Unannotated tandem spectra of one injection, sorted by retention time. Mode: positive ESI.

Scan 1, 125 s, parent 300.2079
{"MZ": [283.1777, 133.0900, 264.1284, 89.0576, 186.0682, 235.8881, 158.0850, 284.1611, 231.0078, 176.0898, 252.9706, 263.1439, 245.1541, 177.1114, 134.0893, 127.1499, 221.1339, 196.9981],
 "rel": [100, 24, 12, 11, 11, 11, 10, 10, 10, 9, 9, 9, 8, 8, 8, 7, 7, 6]}

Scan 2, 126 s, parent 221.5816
{"MZ": [148.0511, 176.0574, 106.0406, 177.0582, 130.0532, 150.0532, 166.0835, 120.0559, 120.0402, 167.8770, 102.0581],
 "rel": [100, 34, 17, 11, 7, 7, 7, 7, 7, 6, 5]}

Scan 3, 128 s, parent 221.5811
{"MZ": [148.0531, 176.0578, 130.0489, 120.0488, 177.0659, 171.1212, 178.0703, 115.0075, 84.0465, 203.0393],
 "rel": [100, 14, 13, 11, 11, 8, 8, 7, 7, 5]}

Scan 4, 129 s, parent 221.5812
{"MZ": [148.0529, 176.0571, 130.0514, 120.0458, 177.0637, 142.0475, 195.0598, 84.0473, 102.0571, 121.0506, 204.0035, 203.1423, 134.0326, 149.0233, 183.9051],
 "rel": [100, 30, 29, 10, 9, 8, 8, 8, 6, 6, 6, 6, 5, 4, 4]}

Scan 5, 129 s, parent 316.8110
{"MZ": [160.0433, 221.1242, 263.1425, 204.1049, 176.0911, 246.1228, 186.0843, 110.0443, 292.1458, 271.0805, 176.0630, 158.0825, 203.1231, 315.1067, 115.0395, 271.1027, 123.1162, 292.9606, 244.0195, 295.0907, 269.0457, 102.0917, 265.0898],
 "rel": [100, 86, 70, 60, 51, 50, 34, 28, 28, 25, 25, 25, 23, 22, 20, 20, 19, 17, 16, 12, 9, 6, 5]}

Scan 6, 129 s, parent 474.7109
{"MZ": [263.1432, 160.0413, 114.0398, 246.1166, 439.2035, 194.0851, 295.1070, 458.6893, 115.0442, 448.1910, 264.1438, 179.1054, 176.0909, 162.0353, 217.0674, 332.1331, 351.1456, 298.1145, 221.1250, 290.1166, 308.1496, 407.1814, 204.1021, 228.1128, 255.9960, 266.1731, 212.0901, 292.0203, 245.1786, 245.9953, 335.2238, 335.1056, 219.8996, 336.3661],
 "rel": [100, 91, 30, 26, 23, 21, 20, 20, 18, 18, 17, 16, 15, 14, 14, 14, 14, 14, 13, 13, 13, 12, 10, 9, 9, 9, 9, 8, 6, 6, 6, 4, 4, 3]}

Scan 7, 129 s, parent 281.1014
{"MZ": [146.0267, 235.0909, 109.0712, 147.0887, 100.0222, 163.0570, 205.0290, 253.1408, 176.0541, 192.0039, 222.0241, 110.1064, 147.0372, 118.0285, 246.9854, 275.0592, 247.1310, 264.0732, 136.0744, 242.0464, 91.0550],
 "rel": [100, 38, 28, 28, 24, 24, 22, 22, 21, 20, 18, 18, 18, 17, 13, 12, 12, 10, 8, 6, 5]}

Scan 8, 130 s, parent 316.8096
{"MZ": [263.1460, 160.0440, 246.1171, 110.0648, 176.0908, 115.0412, 306.7912, 114.0390, 111.0667, 292.1409, 115.0146, 247.1189, 91.0531, 102.0951, 204.0952, 127.0774, 264.1503, 297.1387, 217.0102, 220.0329, 271.1685, 148.0820, 217.0645, 133.0489, 184.1692, 189.0830, 221.0413, 283.1122, 214.0409, 258.1334],
 "rel": [100, 99, 37, 29, 22, 20, 20, 20, 19, 17, 17, 16, 16, 14, 13, 12, 12, 12, 12, 12, 12, 11, 11, 10, 10, 10, 10, 8, 6, 5]}

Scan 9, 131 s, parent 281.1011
{"MZ": [146.0263, 281.1010, 250.1823, 91.0543, 243.1735, 219.0538, 197.1194, 163.0551, 147.0248, 229.0860, 195.1170, 199.0327],
 "rel": [100, 67, 31, 30, 28, 26, 25, 25, 23, 21, 12, 6]}

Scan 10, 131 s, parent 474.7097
{"MZ": [160.0411, 263.1443, 335.1023, 246.1202, 351.1595, 440.2241, 176.0939, 204.0944, 458.6895, 407.2006, 439.2196, 218.0642, 91.0544, 295.0994, 142.0684, 114.0421, 224.1719, 395.1889, 308.1574, 217.0641, 465.7014, 466.1899, 220.0481, 247.1285, 178.1035, 161.0640, 379.1708, 300.0868, 352.1666, 459.8685, 221.1256, 371.0311, 393.0357, 175.0831, 287.1498, 378.1420],
 "rel": [100, 75, 61, 50, 47, 27, 24, 23, 16, 16, 16, 15, 14, 14, 13, 13, 13, 13, 12, 12, 12, 12, 12, 11, 11, 11, 10, 10, 10, 10, 9, 9, 9, 9, 9, 9]}

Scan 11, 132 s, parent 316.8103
{"MZ": [263.1479, 160.0431, 246.1142, 176.0978, 140.0756, 176.0738, 271.0899, 264.1481, 217.0664, 158.0818, 177.1003, 114.0362, 122.0620, 281.1425, 304.1269, 161.0481, 110.0424, 212.0667, 218.0728, 99.0667, 215.1017, 221.1273, 288.1313, 257.0911, 307.1185, 192.0957, 263.2346, 109.0607, 171.0689, 123.1168, 225.0436, 263.2060, 171.0372, 162.0683, 179.1077, 202.0325],
 "rel": [100, 72, 33, 29, 26, 25, 20, 18, 16, 15, 15, 15, 15, 15, 15, 14, 14, 14, 13, 13, 13, 13, 13, 12, 12, 12, 12, 11, 11, 11, 11, 11, 11, 10, 10, 10]}

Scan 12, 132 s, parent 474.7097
{"MZ": [160.0451, 263.1457, 335.1034, 217.0661, 474.7030, 246.1215, 114.0405, 458.6813, 351.1521, 264.1458, 309.9789, 439.2045, 466.1819, 221.1220, 341.0469, 148.0786, 220.0574, 254.0722, 378.9656, 289.1326, 93.9172, 197.1333, 320.1416, 353.0212, 295.9501, 186.1019, 281.8556, 289.0988, 179.0986, 187.0771, 295.1058, 440.2071, 271.0944, 336.0771, 161.0477, 197.0907],
 "rel": [100, 85, 64, 61, 46, 39, 32, 28, 28, 21, 21, 20, 19, 18, 17, 17, 16, 15, 15, 14, 14, 13, 13, 13, 13, 13, 13, 12, 12, 12, 11, 11, 11, 11, 11, 10]}

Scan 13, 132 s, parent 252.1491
{"MZ": [217.1082, 173.0800, 235.1175, 218.1109, 101.0609, 219.1162, 174.0819, 236.1168, 129.0577, 155.0723, 148.9804, 111.0480, 199.0860, 191.9353, 165.0644, 89.0620, 130.0659],
 "rel": [100, 40, 29, 15, 11, 10, 9, 9, 8, 7, 4, 4, 4, 4, 4, 3, 3]}

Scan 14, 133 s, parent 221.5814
{"MZ": [148.0524, 130.0514, 176.0569, 120.0441, 84.0464, 102.0581, 177.0575, 131.0521],
 "rel": [100, 21, 19, 8, 6, 5, 5, 3]}

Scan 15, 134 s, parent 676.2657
{"MZ": [295.0936, 442.1430, 296.0951, 313.1030, 443.1338],
 "rel": [100, 34, 11, 5, 4]}

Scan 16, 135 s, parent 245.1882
{"MZ": [245.1859, 167.0549, 132.0991, 221.0366, 210.1414, 119.0856, 199.1817, 82.0653, 183.7947],
 "rel": [100, 20, 18, 17, 16, 15, 13, 12, 5]}

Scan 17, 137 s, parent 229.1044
{"MZ": [183.0891, 188.0694, 195.0967, 141.9600, 209.0668, 168.0660, 169.1261, 184.0948],
 "rel": [100, 48, 35, 34, 33, 30, 29, 22]}

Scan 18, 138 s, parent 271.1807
{"MZ": [156.0112, 157.0113, 202.1086, 108.0473, 226.0229, 158.0085, 92.0487, 160.0411, 108.0778, 161.1007, 255.1277, 169.0822, 237.1083],
 "rel": [100, 23, 14, 13, 12, 11, 10, 10, 9, 9, 7, 7, 5]}

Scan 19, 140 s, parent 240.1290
{"MZ": [194.1178, 195.1190, 198.1084, 137.0582, 192.9677, 223.1171, 140.1443],
 "rel": [100, 22, 9, 9, 8, 6, 6]}

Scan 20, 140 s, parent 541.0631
{"MZ": [271.0322, 156.0126, 273.0313, 108.0464, 507.4858, 339.9407, 272.0288, 294.7834, 85.0294, 271.1775, 116.0276, 293.0079, 137.0608, 539.3428, 309.1698, 271.1195, 270.1831, 424.4800, 218.0878, 248.9577, 286.0269, 443.9339, 142.0352, 426.9744],
 "rel": [100, 32, 13, 9, 8, 7, 7, 6, 6, 5, 5, 5, 5, 5, 4, 4, 4, 4, 4, 4, 4, 4, 4, 3]}

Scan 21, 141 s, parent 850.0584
{"MZ": [808.0115, 850.0470, 308.9906, 694.3448, 579.9775, 317.9431, 319.9216, 630.5817, 543.9808, 791.0615, 563.6451, 695.9902, 263.1474, 675.9733, 747.3237, 489.9695, 762.2292, 809.0097, 355.8477, 223.0684, 299.9367, 497.1314, 200.0660, 510.8977, 557.7334, 810.0470, 581.2552, 635.9663, 676.0098, 795.8372, 493.2072, 623.2609, 293.0124, 467.8980, 563.9832, 579.1134],
 "rel": [100, 67, 48, 22, 21, 19, 18, 18, 17, 16, 16, 16, 16, 14, 14, 14, 14, 14, 13, 12, 12, 12, 11, 11, 11, 11, 11, 11, 10, 10, 10, 9, 9, 9, 8, 8]}

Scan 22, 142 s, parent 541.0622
{"MZ": [271.0320, 272.0343, 156.0103, 273.0395, 205.0384, 92.0465, 498.4925, 509.9965, 508.4854, 533.5963, 158.0093, 171.1026, 523.0700, 328.0002, 157.0215, 416.8604, 157.0025, 244.1193, 460.2964, 179.9697],
 "rel": [100, 31, 30, 7, 6, 6, 6, 5, 5, 5, 5, 4, 4, 4, 4, 3, 3, 3, 3, 3]}

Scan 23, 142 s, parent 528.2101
{"MZ": [140.0743, 194.1131, 351.1596, 217.0544, 141.0758, 110.0621, 176.0935, 149.0880, 384.0085, 239.0931, 352.1588, 220.0474, 301.0522, 272.0140, 370.1751, 293.0166, 271.0361, 202.0585, 498.4866, 333.1769, 264.1544, 257.0705, 510.2393, 284.1325, 369.1520, 117.0747, 371.1765, 433.1835, 234.9117, 372.1952, 201.0829, 287.1627, 464.9546, 388.0007, 256.9897, 450.0928],
 "rel": [100, 60, 56, 44, 37, 35, 34, 30, 30, 29, 27, 27, 27, 27, 26, 24, 23, 22, 22, 22, 21, 21, 20, 20, 20, 20, 19, 19, 19, 19, 16, 16, 15, 15, 14, 14]}

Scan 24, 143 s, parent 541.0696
{"MZ": [271.0286, 156.0115, 272.0373, 273.0300, 157.0159, 271.9973],
 "rel": [100, 39, 14, 8, 8, 4]}

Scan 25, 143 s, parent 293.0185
{"MZ": [293.0215, 242.1467, 166.0872, 162.0420, 255.1484],
 "rel": [100, 23, 21, 15, 9]}

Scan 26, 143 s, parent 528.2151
{"MZ": [351.1580, 140.0740, 369.1649, 352.1574, 293.0188, 176.0730, 291.1276, 194.1006, 370.1362, 244.1325, 255.1526, 217.0699, 257.1404, 271.0311, 98.0655, 141.0728, 179.0839, 273.1485, 333.1491, 255.0868, 304.1425, 526.2239, 360.0994, 510.1877, 335.1111, 204.0743, 176.0358, 393.1345, 314.9586],
 "rel": [100, 65, 28, 23, 22, 19, 17, 16, 15, 14, 13, 13, 12, 11, 11, 10, 9, 9, 9, 8, 8, 8, 8, 7, 7, 6, 5, 4, 3]}

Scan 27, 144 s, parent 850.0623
{"MZ": [808.0201, 308.9901, 292.9933, 808.9991, 809.0393, 458.2526, 656.0024, 267.9975, 794.6591, 294.0215, 611.9887, 258.9743, 253.1414, 307.1611, 544.9615, 233.0840, 461.9771, 308.9404, 311.0262, 563.9164, 580.9991, 231.1172, 505.8413, 640.8955, 732.9435, 653.9755, 714.8549, 624.8240, 309.1757, 807.7657, 685.9353, 749.9734, 337.9334, 802.3317, 174.0528, 309.9687],
 "rel": [100, 38, 26, 25, 25, 22, 18, 18, 18, 17, 17, 17, 16, 16, 16, 16, 16, 15, 15, 15, 15, 14, 14, 14, 14, 14, 14, 13, 13, 12, 12, 12, 12, 12, 12, 12]}

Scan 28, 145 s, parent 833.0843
{"MZ": [293.0150, 295.0170, 563.0671, 294.0070, 563.0361, 562.9668, 311.0335],
 "rel": [100, 11, 10, 8, 8, 5, 3]}

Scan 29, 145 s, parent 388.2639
{"MZ": [371.2249, 388.2583, 133.0897, 371.1789, 372.2291, 286.1231, 177.1149, 271.0225, 305.1306, 221.1441, 222.1430, 179.1299, 327.9327, 316.9401, 326.2127, 369.0573, 262.0061, 386.1716, 371.1377, 247.1260, 374.9446, 370.2658, 345.9048, 301.1194],
 "rel": [100, 50, 21, 14, 13, 12, 11, 11, 10, 10, 9, 9, 9, 8, 8, 8, 8, 7, 7, 6, 6, 5, 4, 4]}

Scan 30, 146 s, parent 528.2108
{"MZ": [140.0732, 351.1543, 194.0972, 110.0615, 333.1399, 176.0916, 352.1505, 369.1583, 510.1936, 179.0842, 335.1004, 160.0460, 141.0753, 158.0821, 159.0784, 196.1030, 233.1131, 154.0858, 142.0753, 149.0833, 162.0219, 332.9384, 245.0887, 368.9940, 161.0427, 271.0252, 370.1595, 416.9106, 229.8591, 273.1166, 294.0345, 195.1137, 494.0187, 514.2523, 492.1843, 351.7636],
 "rel": [100, 71, 32, 27, 19, 19, 18, 15, 14, 13, 13, 13, 12, 11, 10, 10, 9, 9, 9, 8, 7, 7, 6, 6, 6, 6, 5, 5, 5, 5, 5, 4, 4, 4, 4, 3]}

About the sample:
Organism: Homo sapiens
Instrument: maXis
Study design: Cultures of human cells and their media were analysed by LC-MS on a maXis instrument.
Preparation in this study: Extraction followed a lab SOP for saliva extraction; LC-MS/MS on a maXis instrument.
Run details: method: maXis; material: cell culture
Title: Human cell cultures
